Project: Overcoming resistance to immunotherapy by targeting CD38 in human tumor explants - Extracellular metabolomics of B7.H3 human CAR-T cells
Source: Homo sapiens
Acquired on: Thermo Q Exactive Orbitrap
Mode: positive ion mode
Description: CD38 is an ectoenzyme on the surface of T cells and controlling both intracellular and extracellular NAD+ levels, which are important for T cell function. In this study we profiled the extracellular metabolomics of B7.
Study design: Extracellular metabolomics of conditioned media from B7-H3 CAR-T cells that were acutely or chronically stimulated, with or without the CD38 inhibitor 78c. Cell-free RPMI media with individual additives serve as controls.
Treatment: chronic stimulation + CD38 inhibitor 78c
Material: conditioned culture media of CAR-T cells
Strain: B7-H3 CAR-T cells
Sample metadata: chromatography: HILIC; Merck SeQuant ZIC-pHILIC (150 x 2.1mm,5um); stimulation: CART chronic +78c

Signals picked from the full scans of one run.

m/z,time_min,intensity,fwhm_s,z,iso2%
115.087,4.44,2.7e6,13,-,-
597.205,4.44,1.9e6,10,1,-
146.118,4.44,1.3e6,24,-,-
397.081,4.44,1.3e6,54,-,-
184.097,4.44,1.1e6,15,-,-
166.050,4.44,4.9e5,10,-,-
215.049,4.44,4.6e5,18,-,-
254.114,4.44,4.6e5,41,-,-
91.053,4.44,4.1e5,20,-,-
261.108,4.46,1.0e6,20,-,-
467.196,4.46,1.0e6,16,-,-
187.144,4.46,3.5e5,46,-,-
550.198,4.47,1.6e6,8,1,-
370.154,4.47,9.3e5,29,-,-
199.072,4.47,5.3e5,53,-,-
148.087,4.47,5.2e5,8,-,-
222.080,4.47,4.2e5,6,-,-
96.044,4.47,3.8e5,9,-,-
253.131,4.47,3.8e5,28,-,-
112.087,4.49,2.7e6,5,-,-
173.092,4.49,2.2e6,18,-,-
113.071,4.49,1.6e6,5,-,-
109.076,4.49,1.5e6,8,-,-
98.071,4.49,1.5e6,5,-,-
97.076,4.49,1.3e6,5,-,-
403.183,4.49,1.2e6,10,-,-
137.082,4.49,1.2e6,5,-,-
155.093,4.49,7.1e5,20,-,-
267.077,4.49,5.0e5,18,-,-
189.069,4.49,5.0e5,23,-,-
144.113,4.49,4.0e5,6,-,-
423.189,4.51,8.2e5,22,-,-
275.139,4.51,4.8e5,17,-,-
352.937,4.51,4.3e5,25,-,-
243.080,4.51,4.3e5,18,-,-
130.065,4.51,3.9e5,25,-,-
184.206,4.51,3.4e5,22,-,-
139.087,4.53,2.3e6,10,-,-
210.134,4.53,1.7e6,15,-,-
114.098,4.53,1.7e6,6,-,-
261.071,4.53,1.1e6,9,-,-
169.134,4.55,2.3e6,25,-,-
114.052,4.55,1.3e6,8,-,-
183.094,4.55,1.2e6,9,-,-
220.069,4.55,4.4e5,21,-,-
333.177,4.57,1.1e6,18,-,-
312.150,4.57,5.8e5,14,-,-
350.121,4.59,7.2e5,38,-,-
279.131,4.59,6.8e5,10,-,-
129.104,4.59,4.3e5,9,-,-
228.122,4.61,1.7e6,13,-,-
199.085,4.61,1.3e6,40,-,-
488.158,4.61,5.7e5,11,-,-
326.146,4.61,5.7e5,22,-,-
167.076,4.61,4.5e5,20,-,-
198.078,4.63,1.1e6,24,-,-
128.034,4.63,6.9e5,9,-,-
86.071,4.65,2.6e6,16,-,-
114.073,4.65,2.3e6,6,1,35
129.066,4.65,1.4e6,14,-,-
441.198,4.65,4.5e5,17,-,-
118.082,4.65,4.5e5,11,-,-
114.099,4.67,2.4e6,9,-,-
402.114,4.67,2.4e6,15,1,-
114.057,4.67,1.3e6,11,-,-
197.092,4.67,7.6e5,7,-,-
109.101,4.67,4.6e5,15,-,-
139.070,4.67,4.3e5,26,-,-
137.082,4.69,1.0e6,7,-,-
170.093,4.69,9.8e5,15,-,-
140.082,4.69,9.3e5,6,-,-
168.113,4.69,3.6e5,8,-,-
347.104,4.69,3.6e5,7,-,-
297.108,4.69,3.5e5,5,-,-
339.141,4.70,2.3e6,10,1,-
114.034,4.70,2.0e6,6,-,-
114.100,4.70,1.5e6,7,-,-
114.053,4.70,1.1e6,16,-,-
152.022,4.70,4.6e5,20,-,-
422.186,4.72,3.4e6,22,-,-
241.155,4.72,2.9e6,25,-,-
278.087,4.72,2.4e6,16,-,-
144.081,4.72,2.3e6,5,-,-
290.059,4.72,2.3e6,21,1,-
311.037,4.72,7.9e5,23,-,-
468.183,4.72,5.6e5,6,-,-
329.143,4.74,2.9e6,41,1,-
226.082,4.74,2.3e6,14,-,-
597.205,4.74,1.3e6,20,-,-
508.187,4.74,1.1e6,7,-,-
469.195,4.74,9.6e5,20,-,-
222.123,4.74,5.4e5,16,-,-
212.103,4.76,1.7e6,39,-,-
242.158,4.78,5.1e5,21,-,-
176.071,4.78,4.6e5,10,-,-
159.092,4.78,4.1e5,8,-,-
241.064,4.80,1.8e6,18,-,-
298.114,4.80,1.8e6,21,-,-
88.076,4.80,7.8e5,42,-,-
237.087,4.80,6.4e5,14,-,-
